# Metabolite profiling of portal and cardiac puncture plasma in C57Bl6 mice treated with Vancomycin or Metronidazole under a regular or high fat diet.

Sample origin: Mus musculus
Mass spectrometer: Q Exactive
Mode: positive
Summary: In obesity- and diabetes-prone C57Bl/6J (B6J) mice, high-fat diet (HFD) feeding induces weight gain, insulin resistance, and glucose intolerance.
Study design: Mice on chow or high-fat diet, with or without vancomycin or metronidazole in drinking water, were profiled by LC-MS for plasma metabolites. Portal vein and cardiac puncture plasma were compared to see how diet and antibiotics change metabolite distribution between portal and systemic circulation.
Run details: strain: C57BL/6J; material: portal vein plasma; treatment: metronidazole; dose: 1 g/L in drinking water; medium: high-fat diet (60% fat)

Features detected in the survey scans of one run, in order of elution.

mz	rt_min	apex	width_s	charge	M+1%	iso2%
248.147	8.91	7.5e5	5	-	-	-
142.026	8.91	5.7e5	11	-	-	-
200.067	8.91	4.4e5	4	-	-	-
126.989	8.91	3.6e5	11	-	-	-
90.525	8.91	3.4e5	2	-	-	-
125.020	8.91	1.9e5	3	-	-	-
111.039	8.92	6.5e5	8	-	-	-
102.033	8.92	5.9e5	4	-	-	-
122.546	8.92	4.0e5	8	-	-	-
129.978	8.92	2.7e5	13	-	-	-
100.075	8.92	2.7e5	51	-	-	-
160.008	8.92	1.9e5	2	-	-	-
628.879	8.93	1.2e6	6	1	13	-
152.946	8.93	5.3e5	13	-	-	-
99.531	8.93	2.1e5	7	-	-	-
255.942	8.93	3.3e5	8	-	-	-
273.953	8.93	2.1e5	6	-	-	-
170.957	8.93	2.0e5	5	-	-	-
84.959	8.93	1.7e6	5	-	-	-
193.973	8.94	4.8e5	10	-	-	-
171.005	8.95	2.1e5	9	-	-	-
243.683	8.95	1.8e5	3	-	-	-
143.996	8.96	2.1e6	7	1	4	-
243.181	8.96	7.4e5	4	-	-	-
176.164	8.96	6.4e5	4	1	15	-
196.153	8.97	1.9e5	8	-	-	-
185.022	8.97	1.1e6	10	1	8	-
208.038	8.97	1.0e6	7	-	-	-
606.365	8.97	4.2e5	9	-	-	-
296.043	8.97	1.7e5	6	-	-	-
143.996	8.98	2.0e6	4	-	-	-
168.015	8.98	5.2e5	12	-	-	-
341.288	8.99	5.3e5	4	1	22	-
162.106	8.99	2.4e5	2	-	-	-
217.103	8.99	2.3e5	34	-	-	-
138.054	8.99	2.1e5	4	-	-	-
119.089	9.01	8.0e5	1	-	-	-
173.077	9.01	3.6e5	9	-	-	-
650.892	9.02	7.7e5	8	1	16	-
650.390	9.04	1.2e6	9	1	28	-
